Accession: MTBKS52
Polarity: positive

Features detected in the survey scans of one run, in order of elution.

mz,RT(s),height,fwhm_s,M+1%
177.050,306,1.3e1,7,-
442.223,307,3.3e1,3,-
163.059,307,2.7e1,3,-
110.016,307,1.5e1,9,-
599.117,307,1.3e1,4,-
145.044,307,1.5e1,3,-
317.029,308,4.3e1,5,-
627.184,308,2.5e1,6,-
595.160,308,5.5e1,3,-
569.193,308,2.1e1,4,-
594.255,309,3.4e1,4,-
552.248,309,2.9e1,4,-
115.963,309,1.5e1,4,-
112.014,309,1.7e1,16,-
112.958,309,1.5e1,4,-
775.215,311,1.3e1,4,-
639.181,311,6.6e1,3,-
799.158,311,4.4e1,4,-
128.954,312,4.7e1,6,-
655.173,312,2.1e1,4,-
535.268,312,1.2e1,4,-
100.504,312,1.5e1,5,-
114.966,312,1.2e1,8,-
111.987,313,1.9e1,5,-
158.002,313,1.8e1,16,-
112.011,314,2.2e1,9,-
105.031,314,2.4e1,2,-
354.080,315,5.4e1,5,-
401.159,315,2.4e1,4,-
550.226,315,1.6e1,4,-
100.507,315,1.5e1,3,-
452.002,315,1.4e1,6,-
209.146,315,1.2e1,3,-
861.184,316,3.3e1,4,-
515.121,317,2.6e1,5,-
829.172,318,4.7e1,6,-
1041.182,318,2.8e1,3,-
898.107,318,1.3e1,4,-
112.956,318,1.1e1,7,-
522.238,318,3.8e1,4,-
757.192,318,3.7e1,3,-
590.076,318,3.1e1,4,-
332.078,318,2.2e1,4,-
515.111,318,1.8e1,4,-
766.278,318,1.8e1,3,-
1033.256,318,1.2e1,2,-
589.088,319,2.4e1,4,-
591.069,319,1.9e1,3,-
111.984,321,2.2e1,9,-
801.210,321,1.5e1,5,-
266.060,322,2.9e1,3,-
112.013,322,2.1e1,9,-
115.964,323,1.6e1,8,-
114.971,323,1.5e1,6,-
836.268,323,1.3e1,5,-
835.223,325,2.4e1,4,-
158.003,326,1.4e1,5,-
169.970,326,1.3e1,9,-
520.231,326,1.8e1,4,-
112.961,326,1.5e1,3,-
100.509,326,1.4e1,4,-
139.986,327,1.2e1,4,-
186.956,328,4.4e1,15,-
659.194,329,5.0e1,3,-
184.971,329,1.0e1,4,-
143.959,329,1.2e1,7,-
145.919,329,1.1e1,5,-
744.208,331,6.1e1,4,-
509.132,331,1.0e1,3,-
139.989,331,1.0e1,2,-
771.205,332,3.5e1,5,-
157.997,332,1.7e1,8,-
112.956,333,1.7e1,8,-
110.015,335,1.3e1,6,-
117.956,335,1.0e1,5,-
115.959,336,1.5e1,5,-
130.965,337,6.1e1,39,-
145.930,338,1.5e1,5,-
111.984,339,1.9e1,11,-
110.016,339,1.9e1,8,-
171.992,339,1.2e1,6,-
772.282,340,1.3e1,4,-
419.138,341,1.8e1,5,-
429.106,341,1.0e1,2,-
567.173,341,5.5e1,4,-
803.236,341,4.3e1,4,-
114.967,342,1.5e1,15,-
115.962,342,1.5e1,7,-
740.174,342,2.0e1,4,-
579.121,343,4.6e1,3,-
128.949,344,6.1e1,54,-
769.185,344,2.1e1,4,-
711.188,344,2.0e1,3,-
773.230,344,2.0e1,5,-
169.973,345,1.6e1,3,-
130.967,345,5.5e1,4,-
493.132,346,2.3e1,5,-
213.146,346,5.6e1,2,-
411.038,347,5.7e1,3,-
111.979,347,2.0e1,10,-
613.293,348,3.0e1,3,-
433.238,348,2.1e1,4,-
169.978,348,1.6e1,6,-
666.213,348,5.1e1,5,-
271.192,348,4.8e1,3,-
741.194,348,1.0e1,4,-
114.971,349,1.4e1,4,-
581.134,349,1.0e1,4,-
159.959,350,1.4e1,10,-
186.953,351,4.5e1,17,-
760.215,351,1.5e1,5,-
141.958,351,5.1e1,19,-
154.983,351,1.6e1,5,-
143.959,351,1.3e1,8,-
110.015,352,1.9e1,13,-
241.888,352,1.1e1,3,-
100.505,353,2.1e1,8,-
139.036,354,4.5e1,4,-
831.230,354,2.7e1,4,-
121.027,354,2.4e1,3,-
145.930,354,2.1e1,11,-
115.965,354,1.7e1,4,-
237.953,355,5.3e1,3,-
171.989,355,1.0e1,8,-
143.953,357,1.1e1,8,-
141.957,357,4.5e1,9,-
159.961,358,1.3e1,5,-
114.969,360,1.7e1,4,-
115.960,362,1.7e1,8,-
171.988,362,1.3e1,4,-
100.504,362,1.3e1,6,-
469.116,363,2.5e1,4,-
156.967,363,1.4e1,8,-
353.089,364,2.1e1,5,-
186.956,365,5.3e1,26,-
112.956,365,1.8e1,15,-
145.930,365,1.7e1,6,-
527.157,366,1.8e1,3,-
110.018,366,1.6e1,5,-
114.967,367,1.7e1,4,-
672.188,367,1.0e1,4,-
102.025,367,1.0e1,3,-
141.956,368,4.2e1,3,-
139.983,368,1.4e1,6,-
111.518,368,1.1e1,4,-
130.965,369,5.9e1,30,-
158.000,369,1.5e1,6,-
114.974,370,1.1e1,4,-
117.930,370,1.0e1,6,-
145.924,372,1.6e1,5,-
824.352,372,1.4e1,4,-
156.959,372,1.0e1,8,-
570.322,373,2.2e1,4,-
115.963,373,1.9e1,4,-
117.935,373,1.1e1,8,-
643.175,373,1.0e1,5,-
659.195,373,3.0e1,3,-
186.960,374,4.1e1,4,-
141.956,375,3.3e1,6,-
227.024,375,1.6e1,4,-
115.075,375,1.6e1,5,-
112.014,376,3.1e1,19,-
110.016,376,1.8e1,13,-
126.959,377,1.0e1,4,-
159.961,377,1.9e1,8,-
141.961,378,3.7e1,5,-
431.128,378,3.4e1,3,-
257.228,379,1.7e1,4,-
258.880,380,1.4e1,5,-
130.001,380,9.7e0,5,-
114.970,380,1.8e1,6,-
139.985,381,1.1e1,6,-
478.142,383,1.8e1,5,-
157.999,383,1.3e1,4,-
797.249,384,5.2e1,5,-
255.214,384,2.3e1,4,-
817.189,384,1.3e1,4,-
154.984,386,1.2e1,6,-
149.134,386,1.0e1,4,-
112.017,387,2.2e1,6,-
177.121,387,1.1e1,4,-
729.197,388,3.6e1,3,-
110.015,388,1.7e1,7,-
182.985,388,1.0e1,4,-
241.884,389,1.5e1,5,-
184.979,390,1.3e1,6,-
269.139,390,1.2e1,4,-
100.504,391,1.6e1,7,-
169.975,391,1.5e1,5,-
145.925,391,1.1e1,5,-
186.954,393,5.3e1,18,-
158.000,393,2.1e1,10,-
115.963,393,1.7e1,7,-
110.018,393,1.7e1,6,-
111.516,395,1.0e1,7,-
171.992,395,1.0e1,6,-
141.955,396,4.3e1,9,-
112.957,396,1.7e1,9,-
315.227,396,2.6e1,4,-
143.957,396,1.5e1,9,-
126.957,396,1.0e1,6,-
549.303,397,3.4e1,4,-
110.015,397,2.6e1,4,-
115.960,399,2.1e1,6,-
159.963,399,1.4e1,9,-
100.508,401,1.6e1,24,-
145.930,403,1.3e1,3,-
100.504,403,2.3e1,5,-
112.959,403,1.6e1,5,-
141.958,404,4.7e1,30,-
241.876,405,1.2e1,4,-
111.983,405,2.8e1,5,-
159.963,405,1.4e1,3,-
258.882,406,1.6e1,4,-
236.937,406,1.2e1,5,-
115.962,407,2.7e1,7,-
114.973,407,1.8e1,3,-
112.012,408,2.8e1,4,-
145.933,410,2.4e1,3,-
159.966,413,1.6e1,10,-
112.957,414,2.1e1,10,-
114.969,414,1.3e1,6,-
111.981,415,2.8e1,15,-
149.952,415,1.1e1,14,-
171.993,416,1.2e1,3,-
184.969,416,1.1e1,5,-
126.957,417,1.5e1,5,-
112.015,417,4.0e1,30,-
141.961,418,3.8e1,6,-
145.929,418,2.1e1,8,-
171.986,418,1.3e1,3,-
137.984,418,1.0e1,4,-
115.965,420,2.2e1,8,-
110.016,420,2.7e1,15,-
100.507,420,2.1e1,13,-
128.950,421,6.9e1,68,-
159.959,422,1.7e1,11,-
497.132,423,3.6e1,3,-
112.959,423,1.8e1,3,-
188.033,424,1.1e1,4,-
157.079,425,1.0e1,5,-
111.981,426,2.6e1,3,-
115.960,426,1.8e1,6,-
301.070,427,2.4e1,3,-
100.504,427,1.9e1,5,-
341.187,427,1.0e1,3,-
385.146,428,6.1e1,3,-
135.114,428,1.6e1,5,-
133.099,428,1.6e1,5,-
360.273,429,5.4e1,5,-
149.129,429,4.5e1,5,-
111.518,429,1.2e1,6,-
307.080,429,3.5e1,3,-
159.117,429,2.8e1,7,-
126.959,429,1.0e1,2,-
424.148,430,1.2e1,5,-
497.142,431,3.8e1,2,-
374.281,431,1.9e1,5,-
235.165,431,1.6e1,5,-
158.000,431,1.4e1,13,-
184.982,431,1.3e1,3,-
163.037,431,1.3e1,5,-
266.057,431,5.3e1,3,-
154.987,432,1.6e1,8,-
112.957,432,1.6e1,9,-
382.142,432,1.3e1,4,-
341.199,433,1.1e1,3,-
171.991,434,1.6e1,7,-
111.983,435,2.6e1,25,-
497.139,435,1.5e1,5,-
182.976,435,1.2e1,5,-
156.965,436,1.6e1,7,-
159.958,436,1.4e1,5,-
169.977,437,2.0e1,5,-
117.960,437,9.9e0,7,-
156.968,439,1.5e1,6,-
115.961,439,1.7e1,5,-
171.995,439,1.5e1,7,-
111.517,439,1.0e1,5,-
159.961,441,1.4e1,8,-
112.014,443,4.0e1,44,-
143.958,443,1.4e1,10,-
139.980,444,1.8e1,4,-
100.505,444,2.3e1,7,-
115.963,447,2.2e1,15,-
186.958,448,5.8e1,3,-
112.956,448,2.0e1,14,-
145.927,448,2.0e1,3,-
158.005,448,1.7e1,5,-
258.886,448,1.5e1,4,-
141.958,449,5.2e1,19,-
117.934,449,1.3e1,4,-
159.965,449,1.9e1,8,-
165.128,450,4.9e1,8,-
128.954,450,5.4e1,3,-
147.114,450,3.2e1,6,-
169.975,450,2.0e1,9,-
115.969,452,1.2e1,3,-
157.993,452,1.5e1,5,-
171.104,453,1.3e1,2,-
387.159,454,5.7e1,7,-
717.407,454,5.4e1,2,-
683.470,454,4.4e1,3,-
177.128,454,3.2e1,4,-
426.173,454,2.5e1,7,-
366.986,454,1.1e1,3,-
384.154,454,1.0e1,3,-
296.223,454,4.8e1,10,-
267.061,454,3.3e1,7,-
481.312,454,3.2e1,5,-
389.160,454,2.9e1,6,-
159.116,454,2.3e1,3,-
348.268,454,1.8e1,4,-
719.407,454,1.7e1,5,-
684.465,454,1.5e1,2,-
143.959,454,1.2e1,7,-
348.273,455,2.5e1,4,-
883.480,455,1.1e1,2,-
612.293,455,4.0e1,6,63
147.118,455,3.6e1,7,-
301.253,455,2.8e1,3,-
145.929,455,2.5e1,6,-
308.089,455,2.0e1,5,-
376.304,455,1.8e1,6,-
507.365,455,1.5e1,5,-
167.139,455,1.5e1,6,-
159.113,456,3.0e1,4,-
323.082,456,2.7e1,3,-
177.121,456,2.4e1,5,-
257.226,456,2.1e1,4,-
309.171,457,1.8e1,5,-
111.984,457,1.7e1,5,-
171.989,457,1.1e1,9,-
169.976,457,1.9e1,3,-
115.964,458,1.7e1,5,-
521.304,458,1.2e1,5,-
480.229,459,3.8e1,3,-
159.118,459,1.8e1,5,-
601.315,460,6.0e1,3,36
135.114,460,4.2e1,6,-
133.100,460,3.7e1,10,-
750.297,460,2.2e1,7,-
485.239,460,5.7e1,7,-
119.085,460,4.5e1,7,-
487.236,460,2.5e1,4,-
868.380,460,1.7e1,3,-
215.162,460,1.2e1,8,-
127.073,460,1.2e1,3,-
109.100,460,1.1e1,6,-
162.137,461,6.2e1,7,-
273.078,461,4.9e1,5,-
481.224,461,1.4e1,3,-
137.132,461,3.5e1,6,-
227.122,461,2.7e1,4,-
504.205,461,1.9e1,6,-
272.080,461,1.4e1,8,-
236.066,461,1.4e1,4,-
123.082,461,1.4e1,4,-
536.147,462,1.8e1,5,-
143.958,462,1.5e1,8,-
112.015,464,3.4e1,4,-
139.986,464,1.6e1,12,-
137.134,465,2.9e1,3,-
145.926,466,2.0e1,11,-
158.004,466,1.4e1,4,-
113.014,467,1.0e1,4,-
141.959,468,3.6e1,7,-
114.967,468,1.3e1,4,-
112.013,469,4.7e1,10,-
184.984,469,1.5e1,3,-
149.949,469,1.2e1,5,-
156.967,469,1.5e1,4,-
111.518,469,1.1e1,5,-
112.017,471,4.3e1,4,-
115.965,471,1.9e1,4,-
126.968,471,1.0e1,5,-
158.001,472,1.5e1,7,-
171.989,472,1.4e1,3,-
241.881,473,1.9e1,5,-
111.521,473,1.6e1,2,-
531.291,474,4.4e1,10,-
568.312,474,3.8e1,6,-
110.019,474,2.3e1,5,-
115.961,474,2.0e1,4,-
128.951,474,6.3e1,19,-
257.226,474,2.9e1,3,-
679.256,474,1.1e1,7,-
607.306,475,5.9e1,12,-
639.242,475,5.1e1,8,-
141.959,475,4.6e1,4,-
505.284,475,1.9e1,5,-
110.015,475,3.1e1,9,-
171.991,476,1.5e1,6,-
312.114,476,1.2e1,4,-
100.507,476,2.7e1,19,-
140.994,477,1.0e1,6,-
111.982,477,2.7e1,17,-
552.323,478,1.4e1,4,-
513.281,478,2.1e1,9,-
184.976,479,2.0e1,5,-
